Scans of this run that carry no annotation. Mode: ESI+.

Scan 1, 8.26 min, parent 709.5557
89.0660 59
133.1069 46
184.0724 223
185.0740 64
221.0494 49
285.1773 44
351.2300 51
353.1639 71
353.2633 999
354.2684 231
379.2782 815
380.2844 260
381.2878 100
709.5579 52

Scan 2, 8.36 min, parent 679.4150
147.1046 39
164.1198 43
179.1073 40
185.1257 28
280.1253 34
321.1200 44
323.1443 37
325.1251 33
325.2106 999
326.2139 128
379.2814 51
676.4981 37
677.4077 39
679.4169 953

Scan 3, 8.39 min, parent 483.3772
79.0522 43
109.0989 48
111.1210 46
149.1320 49
159.1006 54
200.2026 44
223.0884 45
235.1714 44
237.1049 45
251.0772 51
321.2649 50
481.3267 85
481.3669 111
483.3781 999

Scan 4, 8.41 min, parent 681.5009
93.0739 30
123.0455 45
131.0867 35
145.1183 30
147.1003 30
184.0748 79
325.2104 999
326.2087 120
357.1217 30
379.2796 132
679.3599 35
679.4180 87
679.4692 54
679.5145 36

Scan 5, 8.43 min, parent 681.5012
101.0657 97
103.0781 74
123.0923 63
184.0738 166
194.0916 66
251.1286 71
279.1677 76
325.2096 999
326.2075 205
365.1829 82
385.0467 71
475.3385 64
679.4056 100
679.4534 73

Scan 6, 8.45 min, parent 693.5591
133.0885 86
147.1015 42
184.0751 158
223.0963 50
309.1686 36
325.2086 136
337.1714 71
337.2686 999
338.2688 242
365.1508 37
377.2593 57
379.2809 474
380.2827 47
381.2829 57

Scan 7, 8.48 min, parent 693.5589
133.0897 44
146.0905 42
147.1229 42
177.1156 42
184.0750 206
219.1296 41
251.1248 59
325.2201 67
337.2116 50
337.2690 999
338.2746 300
377.1664 47
379.2811 523
380.2895 57

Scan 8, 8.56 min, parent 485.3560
95.0512 35
171.0310 32
195.1020 30
233.1111 31
251.1173 31
255.0647 28
282.2769 28
331.2161 31
375.2379 29
386.2233 30
466.4152 29
482.3446 30
483.3763 63
485.3562 999

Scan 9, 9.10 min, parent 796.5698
89.0633 127
129.0940 77
131.1137 70
133.0873 197
147.1048 226
159.1363 61
177.1141 112
184.0749 999
185.0820 60
191.1335 98
205.1391 55
209.1400 51
213.1148 56
382.1959 51

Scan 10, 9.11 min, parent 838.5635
89.0643 70
101.0639 50
103.0808 46
129.0952 55
133.0899 66
147.1041 107
161.1171 55
184.0740 999
185.0831 108
205.1328 48
207.9949 43
333.2224 45
651.5386 75
835.5941 43

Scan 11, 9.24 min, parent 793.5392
89.0616 75
103.0813 72
133.0899 188
159.1400 65
161.1234 73
164.0109 76
173.0980 55
177.1135 161
184.0747 999
185.0781 119
186.0844 66
191.1266 86
199.0943 53
265.1924 56

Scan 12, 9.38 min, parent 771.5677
89.0633 197
133.0890 412
135.0039 140
145.1238 174
147.0997 151
177.1137 209
184.0747 999
191.1280 178
199.0960 146
227.1266 169
627.5409 187
628.5367 145
629.5502 268
630.5630 271

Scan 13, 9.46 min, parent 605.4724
95.0864 38
108.0582 38
111.0808 36
181.0860 35
184.8861 32
193.1203 34
195.1026 63
217.9272 32
307.2231 566
308.2330 66
309.1233 69
321.2364 164
322.2337 65
605.4730 999

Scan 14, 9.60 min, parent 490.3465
95.0887 88
105.0371 271
135.0025 114
149.0625 819
150.0689 133
249.0683 124
250.0645 70
305.1296 379
307.2568 472
308.2672 91
361.1419 72
361.1905 999
362.1912 222
417.2464 153

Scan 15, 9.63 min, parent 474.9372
135.0076 281
200.9532 197
235.0523 105
237.1193 100
291.1117 170
347.1194 99
347.1737 999
348.1754 76
361.1482 81
361.1905 409
403.2381 486
417.2480 116
459.2958 190
473.3964 151

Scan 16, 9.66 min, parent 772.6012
117.0978 116
133.0872 281
147.1040 373
177.1165 356
184.0722 999
191.1300 262
199.0950 225
213.1107 131
221.1366 120
311.1417 178
312.1519 174
313.1634 149
629.5471 363
630.5502 130

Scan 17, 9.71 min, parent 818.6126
103.0815 133
133.0912 114
135.0055 55
147.1041 169
148.1073 82
177.1144 81
184.0733 327
191.1271 221
205.1481 81
447.2516 61
461.2629 62
481.2814 999
482.2866 227
489.2904 77

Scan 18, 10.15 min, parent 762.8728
101.0726 60
133.0926 70
147.1013 209
177.1125 90
184.0741 999
191.1309 103
192.1339 51
199.0943 56
219.1603 58
257.1555 51
291.2095 55
439.2776 70
760.5149 59
760.5839 118

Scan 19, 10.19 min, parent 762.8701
103.0816 61
133.0873 87
175.1360 100
177.1131 79
178.1139 79
184.0735 999
191.1296 126
200.9585 74
223.1460 59
226.9478 75
233.1805 69
267.1990 63
520.2798 59
760.5914 232

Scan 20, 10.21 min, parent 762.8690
117.0946 104
129.0957 139
133.0896 90
147.1085 56
157.1251 57
184.0752 999
185.0712 70
186.0764 58
205.1449 99
257.1339 61
315.0061 76
559.5043 72
759.5874 84
760.5932 155

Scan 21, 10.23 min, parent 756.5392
93.0765 59
135.0088 72
137.0612 59
146.9825 107
147.1061 71
184.0752 999
191.1281 140
205.1474 94
221.1395 65
226.9571 91
235.1579 57
311.1252 56
329.2122 56
401.2534 59

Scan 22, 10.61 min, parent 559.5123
90.9811 65
123.0481 43
135.0058 89
137.0531 41
140.0675 51
147.1175 41
158.9696 43
160.0385 46
201.1570 50
216.9218 74
237.1210 48
275.1613 41
443.1557 42
559.5090 999

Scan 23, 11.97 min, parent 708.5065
181.0856 96
439.2002 158
495.2627 735
496.2755 200
551.3278 999
552.3304 562
553.3333 85
607.3933 740
608.3956 193
609.4087 83
639.4897 223
640.4846 79
663.4553 541
664.4476 206

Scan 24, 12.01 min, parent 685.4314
496.2716 6
685.4349 999

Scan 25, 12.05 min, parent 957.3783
181.0808 57
226.9516 360
228.9606 55
293.1055 79
293.1349 364
293.1707 71
294.1085 74
294.1795 54
295.1512 999
296.1577 92
297.1217 57
297.1595 108
331.2043 55
686.4423 52

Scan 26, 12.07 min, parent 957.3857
90.9812 66
226.9527 656
291.1217 157
291.1924 85
292.1213 85
293.1353 159
293.1685 102
294.9372 188
295.1505 999
296.1502 175
297.1248 113
685.4255 120
686.4474 95
728.6366 66

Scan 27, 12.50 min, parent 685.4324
158.9631 47
162.0527 38
194.0497 37
195.1009 35
197.0754 43
226.9523 48
237.0557 30
282.1781 31
283.0938 29
283.1417 31
295.1415 80
615.4945 52
616.4921 51
685.4323 999

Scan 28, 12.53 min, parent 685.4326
123.0474 110
135.0071 53
137.0596 44
148.0960 32
165.0684 38
209.0707 33
248.1377 35
249.1042 35
267.1183 44
369.1823 40
396.1353 33
407.2133 37
421.2146 36
685.4319 999

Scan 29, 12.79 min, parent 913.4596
133.0822 56
158.9668 132
182.0818 52
226.9507 999
227.0906 60
294.9340 112
296.1834 51
296.9987 58
372.0302 70
438.0917 53
483.3616 52
572.3210 56
643.5125 62
910.8672 71

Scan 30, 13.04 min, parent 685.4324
164.0858 73
189.0551 63
197.0786 80
222.1203 76
226.9517 98
237.1139 142
237.1484 73
277.1862 67
283.1159 63
293.1370 62
380.1751 73
435.2112 65
683.6152 82
685.4387 999

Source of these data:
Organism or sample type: Mus musculus
Mass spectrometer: maXis 4G
Run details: treatment: taurocholic acid gavage; extract: methanol-water (7:3); material: feces
Data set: Bile acids gavage experiment
Accession: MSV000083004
